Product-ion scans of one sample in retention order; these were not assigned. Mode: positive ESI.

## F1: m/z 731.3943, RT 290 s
96.0726 | 1
110.0751 | 1
111.0929 | 67
160.0727 | 1
184.0741 | 4
184.0912 | 1
643.2968 | 4
643.3320 | 1
673.5298 | 2
677.4455 | 1
713.4671 | 1
713.4950 | 2
731.3954 | 100

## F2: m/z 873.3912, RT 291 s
59.0632 | 9
116.9664 | 1
195.0363 | 30
253.0895 | 90
622.3076 | 1
643.2740 | 2
679.3625 | 100
753.1997 | 1
813.2122 | 1
815.3403 | 5
873.3929 | 7

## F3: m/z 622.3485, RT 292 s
215.1425 | 4
223.0531 | 17
224.0563 | 9
271.2063 | 7
272.2098 | 10
279.1162 | 14
280.1177 | 12
335.1774 | 8
336.1805 | 16
397.0609 | 4
398.0645 | 4
434.1574 | 5
453.1213 | 16
454.1265 | 26
509.1851 | 34
510.1885 | 100
565.2460 | 11
566.2506 | 73

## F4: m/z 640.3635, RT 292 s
223.0520 | 2
224.0552 | 2
272.2094 | 2
279.1149 | 2
280.1199 | 2
281.1227 | 1
335.1768 | 2
336.1804 | 2
337.1841 | 2
454.1262 | 3
455.1284 | 5
509.1837 | 2
510.1901 | 11
511.1909 | 20
566.2506 | 5
567.2538 | 19
622.3130 | 4
623.3154 | 100

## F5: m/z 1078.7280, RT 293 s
457.3039 | 4
458.2852 | 4
458.3188 | 9
458.4008 | 7
458.4257 | 23
458.4485 | 3
509.1874 | 3
565.2551 | 10
621.3099 | 100
622.2985 | 4
634.2607 | 3
638.3422 | 45
643.3014 | 4
644.3094 | 3
654.3234 | 4
659.2642 | 7
1018.4949 | 5
1061.5671 | 4

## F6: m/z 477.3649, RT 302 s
59.0626 | 87
89.0637 | 1
195.0334 | 4
314.2712 | 2
347.1337 | 2
417.1718 | 2
445.3675 | 6
459.3772 | 2
460.2723 | 5
460.2961 | 1
477.3680 | 100

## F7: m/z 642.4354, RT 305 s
105.0704 | 15
129.0569 | 3
385.2876 | 2
385.3006 | 3
453.3424 | 1
505.3491 | 9
519.3248 | 7
521.0122 | 1
569.2474 | 4
569.2728 | 1
583.3954 | 1
601.4787 | 3
607.3956 | 2
607.4957 | 2
625.3182 | 5
625.3458 | 2
625.4080 | 100
642.4335 | 49

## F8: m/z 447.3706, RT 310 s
59.0630 | 5
116.9669 | 5
152.9874 | 1
164.1096 | 5
165.0889 | 2
176.1043 | 4
195.0367 | 32
203.1222 | 2
204.1352 | 2
253.0889 | 29
309.3028 | 2
371.0530 | 8
389.0643 | 5
401.3741 | 6
412.3440 | 2
414.3554 | 2
414.3834 | 2
429.3932 | 100

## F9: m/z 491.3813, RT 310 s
59.0627 | 42
100.1168 | 3
118.0359 | 2
193.0079 | 2
195.0298 | 3
238.0895 | 1
342.3039 | 3
414.3296 | 2
435.2116 | 3
456.3484 | 4
456.3667 | 27
491.3800 | 100

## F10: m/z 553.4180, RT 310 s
59.0615 | 53
195.0355 | 14
359.3439 | 14
368.1417 | 4
480.2741 | 4
485.3445 | 4
536.3367 | 22
536.4315 | 9
553.4205 | 100

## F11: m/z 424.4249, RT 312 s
59.0628 | 90
59.0863 | 1
89.0600 | 3
133.0871 | 2
149.0220 | 4
230.2454 | 2
239.1503 | 12
364.1956 | 1
366.3562 | 1
366.3824 | 4
407.3419 | 9
424.4255 | 100

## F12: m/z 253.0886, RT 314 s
59.0633 | 42
88.9377 | 3
114.9517 | 2
116.9687 | 63
134.9792 | 6
152.9889 | 2
195.0370 | 100
253.0918 | 9

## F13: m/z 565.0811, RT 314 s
116.9692 | 3
195.0359 | 25
237.0734 | 3
252.9520 | 1
268.9464 | 2
310.9960 | 4
329.0086 | 10
353.0304 | 1
353.0519 | 4
371.0543 | 100
509.1841 | 3
565.0850 | 12

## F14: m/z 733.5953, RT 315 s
125.0000 | 2
184.0724 | 41
657.5259 | 2
675.5427 | 100

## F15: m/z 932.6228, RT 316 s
203.1085 | 4
259.1692 | 100
581.3535 | 2
583.3457 | 1
637.4112 | 7
639.4350 | 2
697.5250 | 2
747.4178 | 3
785.4441 | 3
785.4639 | 3
803.4678 | 21
841.5206 | 21
859.5334 | 40
872.4984 | 2
873.4930 | 3
897.5840 | 39
915.5974 | 88
932.6195 | 100

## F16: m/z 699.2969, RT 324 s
59.0603 | 8
184.0716 | 73
253.0894 | 100
516.4695 | 12
601.5107 | 40
640.4694 | 55

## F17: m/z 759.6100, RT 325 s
184.0731 | 33
683.5456 | 1
701.5580 | 100

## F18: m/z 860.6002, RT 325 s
250.2473 | 2
262.2519 | 25
264.2664 | 2
280.2613 | 3
488.4766 | 3
500.4827 | 12
502.5035 | 2
518.4900 | 100
536.5038 | 15
680.5168 | 1
680.5418 | 3
698.5578 | 2
775.4747 | 3
800.5022 | 2
800.5389 | 3
802.5264 | 5
842.5986 | 89
860.6058 | 89

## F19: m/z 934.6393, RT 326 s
415.1736 | 5
471.2376 | 6
527.2999 | 11
563.2306 | 3
581.2336 | 6
583.3632 | 2
619.2867 | 4
637.3004 | 9
639.4235 | 2
675.3493 | 5
693.3615 | 13
731.4156 | 9
749.4263 | 21
787.4713 | 2
805.4825 | 6
843.5253 | 2
861.5475 | 3
934.6373 | 100

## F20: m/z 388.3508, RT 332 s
59.0663 | 1
71.0891 | 2
89.0651 | 1
101.0644 | 2
111.0464 | 2
116.9677 | 3
129.0545 | 10
133.0864 | 2
147.0650 | 3
195.0378 | 22
241.1775 | 4
259.1895 | 5
370.0531 | 2
371.0515 | 2
371.2298 | 13
371.2595 | 2
371.3171 | 18
388.3546 | 100

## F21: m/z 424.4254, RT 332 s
59.0632 | 100
71.0889 | 1
89.0637 | 2
133.0865 | 2
149.0233 | 1
153.0075 | 2
162.9470 | 3
239.1508 | 8
250.2490 | 2
264.2633 | 1
355.2546 | 7
355.7571 | 2
364.1965 | 5
364.2572 | 21
364.7552 | 7
366.2524 | 2
407.3348 | 8
424.4223 | 55

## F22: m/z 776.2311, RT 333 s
184.0732 | 8
223.0650 | 6
266.9978 | 7
281.0508 | 17
297.0808 | 5
299.0617 | 2
341.0171 | 16
355.0699 | 44
359.0280 | 2
371.1023 | 44
389.1140 | 2
415.0367 | 3
429.0897 | 19
445.1190 | 20
503.1072 | 13
519.1385 | 6
741.1960 | 12
776.2302 | 100

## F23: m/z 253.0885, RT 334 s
59.0639 | 39
88.9373 | 3
114.9538 | 3
116.9688 | 66
134.9794 | 5
152.9894 | 2
195.0371 | 100

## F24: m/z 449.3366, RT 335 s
59.0632 | 97
85.1019 | 6
116.9676 | 7
149.0235 | 8
150.0279 | 8
165.0901 | 15
166.0905 | 6
195.0371 | 8
197.0431 | 6
255.1057 | 8
403.3421 | 13
419.2421 | 18
431.0162 | 10
431.3793 | 96
431.4074 | 7
449.3414 | 100

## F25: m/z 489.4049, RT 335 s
59.0634 | 16
60.0013 | 2
116.9701 | 3
195.0348 | 9
237.0832 | 17
429.3959 | 3
431.3495 | 5
431.3943 | 2
489.4023 | 100

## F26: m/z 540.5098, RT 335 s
59.0631 | 34
133.0883 | 8
177.1076 | 8
195.0309 | 4
239.1543 | 15
327.1816 | 5
327.2072 | 39
505.4162 | 6
523.3970 | 9
523.4246 | 14
540.5127 | 100

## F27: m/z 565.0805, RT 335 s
116.9696 | 3
195.0341 | 22
268.9498 | 3
295.0051 | 2
310.9984 | 4
329.0042 | 8
353.0482 | 2
371.0528 | 100
529.8959 | 2
565.0832 | 10

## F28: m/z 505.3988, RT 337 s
59.0636 | 100
59.0838 | 2
195.0419 | 1
429.3659 | 3
445.3599 | 3
470.3046 | 2
470.3688 | 2
505.3993 | 100

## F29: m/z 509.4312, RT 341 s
59.0634 | 33
116.9709 | 4
165.0919 | 4
177.0900 | 5
195.0344 | 10
263.2526 | 4
315.1656 | 3
315.2057 | 3
380.1611 | 6
391.3273 | 4
409.3314 | 13
431.1851 | 4
448.9969 | 12
451.3720 | 39
474.3640 | 13
491.4600 | 8
492.2858 | 10
509.4275 | 100

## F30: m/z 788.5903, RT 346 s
184.0728 | 17
594.4873 | 2
730.5336 | 100
788.5999 | 32

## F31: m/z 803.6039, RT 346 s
146.9838 | 3
184.0725 | 55
185.0766 | 3
195.0353 | 5
219.1747 | 20
220.1773 | 13
253.0910 | 15
609.3918 | 9
619.4629 | 7
620.4715 | 48
743.4486 | 3
743.4717 | 2
744.4628 | 41
780.5509 | 3
786.5414 | 7
800.9345 | 3
800.9711 | 5
803.6045 | 100

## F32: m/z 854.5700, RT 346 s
184.0733 | 15
577.5172 | 25
837.5506 | 3
854.5677 | 100

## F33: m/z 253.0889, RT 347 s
59.0631 | 48
88.9381 | 3
114.9524 | 3
116.9681 | 71
134.9783 | 7
152.9893 | 3
195.0359 | 100
253.0871 | 10

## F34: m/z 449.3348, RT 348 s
57.0780 | 4
59.0628 | 100
116.9713 | 15
195.0362 | 21
197.0431 | 2
253.0818 | 9
255.0930 | 5
449.3356 | 84

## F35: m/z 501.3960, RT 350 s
117.0351 | 24
199.1230 | 4
217.1093 | 4
307.1109 | 4
307.1554 | 4
315.0226 | 3
341.2845 | 3
341.3094 | 43
397.0085 | 35
409.3466 | 14
427.3559 | 2
441.0912 | 4
441.9809 | 4
441.9958 | 2
466.2896 | 7
483.3852 | 100
484.3181 | 6

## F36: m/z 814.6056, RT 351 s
184.0740 | 15
755.4642 | 1
756.5530 | 100
814.6047 | 16

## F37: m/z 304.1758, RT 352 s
69.0370 | 5
111.1179 | 4
113.0613 | 100
140.0366 | 1
227.1823 | 2
262.9762 | 2
287.1511 | 12
304.1774 | 14

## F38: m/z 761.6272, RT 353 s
184.0734 | 31
685.5622 | 1
703.5720 | 100
761.6237 | 13

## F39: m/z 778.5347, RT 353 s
146.9812 | 1
184.0733 | 4
465.2377 | 1
573.4877 | 5
595.4682 | 13
703.5727 | 1
719.4581 | 15
757.5570 | 1
778.5306 | 100

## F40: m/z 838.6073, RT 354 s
184.0734 | 13
780.5493 | 100
838.6027 | 13

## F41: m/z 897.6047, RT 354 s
184.0732 | 20
703.5721 | 100
897.5977 | 18

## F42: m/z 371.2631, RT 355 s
86.0955 | 1
116.9674 | 1
118.9189 | 3
129.0523 | 2
134.9777 | 2
136.9298 | 6
162.9477 | 32
180.9534 | 2
180.9598 | 3
184.0730 | 5
195.0391 | 11
222.0235 | 1
240.0468 | 6
264.2599 | 2
264.2697 | 10
354.3779 | 3
362.2608 | 33
371.2666 | 100

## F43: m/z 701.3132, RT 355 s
184.0738 | 100
683.4938 | 5

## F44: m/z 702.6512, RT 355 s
86.0989 | 1
125.0061 | 2
184.0723 | 100
185.0784 | 4
503.3011 | 5
685.5783 | 3

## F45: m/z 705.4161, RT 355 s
86.0978 | 2
124.9999 | 3
184.0735 | 100
185.0764 | 37
186.0776 | 17
687.5682 | 5
703.3094 | 1

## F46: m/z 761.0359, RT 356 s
184.0725 | 27
478.3220 | 2
520.5041 | 1
524.3133 | 5
597.4761 | 1
682.4489 | 1
685.5657 | 1
686.2621 | 1
703.5737 | 100
761.0360 | 39

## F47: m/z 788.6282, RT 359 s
184.0741 | 23
603.5329 | 11
647.5020 | 5
730.5353 | 4
770.6115 | 1
780.5495 | 3
786.0897 | 1
788.6221 | 100

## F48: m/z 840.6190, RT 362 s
184.0743 | 12
781.5549 | 1
782.5651 | 100
840.6186 | 13

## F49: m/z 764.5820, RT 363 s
184.0740 | 22
337.2744 | 4
579.5278 | 1
623.5009 | 45
706.5351 | 100
725.5632 | 1
726.5519 | 1

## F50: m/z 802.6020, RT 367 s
184.0734 | 20
597.4861 | 4
619.4672 | 34
743.4583 | 37
744.5530 | 100

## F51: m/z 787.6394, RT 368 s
184.0734 | 35
185.0768 | 2
646.4916 | 2
668.4908 | 2
668.5173 | 1
711.5844 | 2
727.5682 | 14
729.5873 | 100
744.4624 | 1

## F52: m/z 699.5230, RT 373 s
119.0864 | 18
120.0893 | 5
413.3263 | 1
414.3293 | 2
548.4033 | 4
562.3777 | 2
664.4631 | 1
681.4686 | 2
682.4745 | 100

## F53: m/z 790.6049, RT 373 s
184.0738 | 22
369.3528 | 9
404.3883 | 3
605.5445 | 1
649.5233 | 2
732.5540 | 100

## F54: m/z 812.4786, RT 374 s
166.0613 | 1
184.0731 | 15
185.0721 | 1
186.0771 | 2
341.3048 | 9
374.2706 | 2
496.3376 | 1
496.3566 | 2
550.3257 | 3
623.5029 | 2
623.5134 | 1
627.5327 | 100
629.5128 | 3
753.4987 | 2
782.5944 | 2
783.5660 | 4
806.5689 | 32
807.5633 | 2

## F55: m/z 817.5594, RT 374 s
184.0730 | 30
185.0776 | 3
186.0773 | 1
550.3276 | 1
623.5057 | 3
645.4839 | 19
758.5737 | 2
759.5710 | 28
769.4742 | 15
770.4782 | 1
794.5772 | 2
806.5675 | 100
807.5705 | 14
808.5753 | 12
809.5809 | 13
810.5901 | 7
811.5974 | 2

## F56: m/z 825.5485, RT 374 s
184.0758 | 3
478.3294 | 12
550.3266 | 15
623.4972 | 5
661.4070 | 1
697.4203 | 6
712.2764 | 2
766.5861 | 1
767.5660 | 5
767.5948 | 2
772.5225 | 2
795.9917 | 1
806.5749 | 6
807.5812 | 3
808.5562 | 1
809.5753 | 3
822.9030 | 2
825.5422 | 100

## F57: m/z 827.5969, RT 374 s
184.0729 | 15
478.3168 | 1
478.3441 | 1
551.3547 | 1
623.4995 | 1
642.5351 | 2
642.5756 | 2
769.5433 | 6
782.5589 | 4
806.5763 | 10
807.5516 | 1
807.5777 | 1
827.5901 | 100

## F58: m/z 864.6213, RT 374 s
184.0737 | 12
803.9762 | 1
806.5662 | 100
864.6212 | 12

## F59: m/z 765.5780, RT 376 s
184.0733 | 18
185.0771 | 3
579.5333 | 11
580.5372 | 100
623.5023 | 1
624.5060 | 21
732.5494 | 1

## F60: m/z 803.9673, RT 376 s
125.0015 | 1
184.0739 | 55
185.0770 | 5
621.4865 | 8
745.4736 | 9
758.5701 | 9
782.5676 | 88
783.5710 | 100
784.5748 | 30

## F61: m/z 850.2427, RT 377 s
184.0719 | 12
223.0668 | 9
266.9973 | 10
281.0510 | 13
341.0128 | 10
355.0692 | 45
371.1029 | 32
415.0359 | 4
429.0848 | 20
445.1163 | 22
503.1132 | 5
790.5807 | 6
792.5810 | 20
808.5499 | 4
808.5865 | 7
815.1749 | 5
815.2086 | 23
850.2517 | 100

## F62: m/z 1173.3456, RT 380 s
184.0733 | 16
721.4739 | 6
758.5667 | 86
759.5644 | 21
760.5706 | 5
780.5471 | 31
781.5609 | 13
782.5650 | 100
783.5656 | 16
804.5462 | 14
805.5551 | 18
806.5643 | 73
807.5599 | 12
808.5886 | 7
828.5486 | 10
829.5450 | 6
830.5630 | 13
1173.3447 | 29

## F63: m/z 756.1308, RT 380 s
184.0737 | 100
733.5606 | 3

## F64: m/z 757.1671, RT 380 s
86.0973 | 2
125.0047 | 2
166.0678 | 2
184.0726 | 100
185.0789 | 6
628.9409 | 5
755.5283 | 2

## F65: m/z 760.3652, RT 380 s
86.0979 | 3
125.0003 | 6
184.0734 | 100
185.0764 | 50
186.0782 | 25
497.3427 | 2
498.3459 | 2
758.1322 | 10

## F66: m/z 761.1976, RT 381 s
86.0982 | 2
125.0001 | 4
184.0739 | 100
185.0771 | 37
186.0780 | 21
187.0812 | 2
759.1219 | 2

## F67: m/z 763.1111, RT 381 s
86.0992 | 3
124.9996 | 5
184.0731 | 100
185.0759 | 48
186.0768 | 60
187.0817 | 12
188.0757 | 3
188.0864 | 3
498.3441 | 6
760.1160 | 10
761.0840 | 5
761.5950 | 5

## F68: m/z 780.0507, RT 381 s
86.0969 | 1
124.9998 | 1
146.9789 | 2
184.0731 | 50
185.0762 | 5
186.0760 | 1
575.5031 | 6
597.4775 | 25
721.4737 | 29
758.5677 | 70
759.5710 | 100
760.5715 | 53
761.5696 | 3

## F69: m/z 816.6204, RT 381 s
184.0739 | 15
758.5681 | 100
816.6221 | 14

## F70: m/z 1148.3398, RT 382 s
184.0729 | 6
597.4924 | 3
721.4814 | 8
758.5687 | 74
759.5739 | 7
780.5507 | 100
781.5544 | 7
1148.3386 | 22

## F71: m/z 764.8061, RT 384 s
184.0734 | 4
313.2742 | 1
327.2895 | 1
340.2848 | 1
579.5328 | 73
580.5395 | 2
623.5015 | 100
624.5054 | 4

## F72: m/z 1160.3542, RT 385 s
184.0726 | 9
579.5399 | 15
597.4730 | 3
598.4780 | 3
717.5974 | 2
721.4772 | 9
722.4644 | 4
758.5661 | 61
759.5797 | 11
760.5580 | 5
768.5981 | 2
770.5538 | 3
780.5491 | 100
781.5488 | 22
782.5648 | 31
783.5402 | 2
804.5486 | 42
805.5524 | 2

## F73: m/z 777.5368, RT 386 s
184.0735 | 4
478.3270 | 11
502.3295 | 13
503.3347 | 1
575.5024 | 6
605.1912 | 1
605.5345 | 1
637.4218 | 2
649.4245 | 5
649.9289 | 1
664.2670 | 1
719.5998 | 1
737.4485 | 3
758.5694 | 6
759.5737 | 2
760.5867 | 1
775.0523 | 1
777.5444 | 100

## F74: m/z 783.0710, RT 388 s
86.0975 | 2
124.9995 | 3
184.0736 | 100
185.0767 | 6
575.5049 | 1
597.4871 | 1
623.5005 | 1
721.4749 | 1
722.4786 | 1
747.5056 | 1
758.5688 | 13
759.5707 | 7
780.0637 | 1
780.5478 | 10
781.5548 | 8
783.0644 | 2

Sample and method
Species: Homo sapiens
Clinical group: bipolar disorder (type I)
Material: fasted plasma
Method: positive mode QTOF
Project: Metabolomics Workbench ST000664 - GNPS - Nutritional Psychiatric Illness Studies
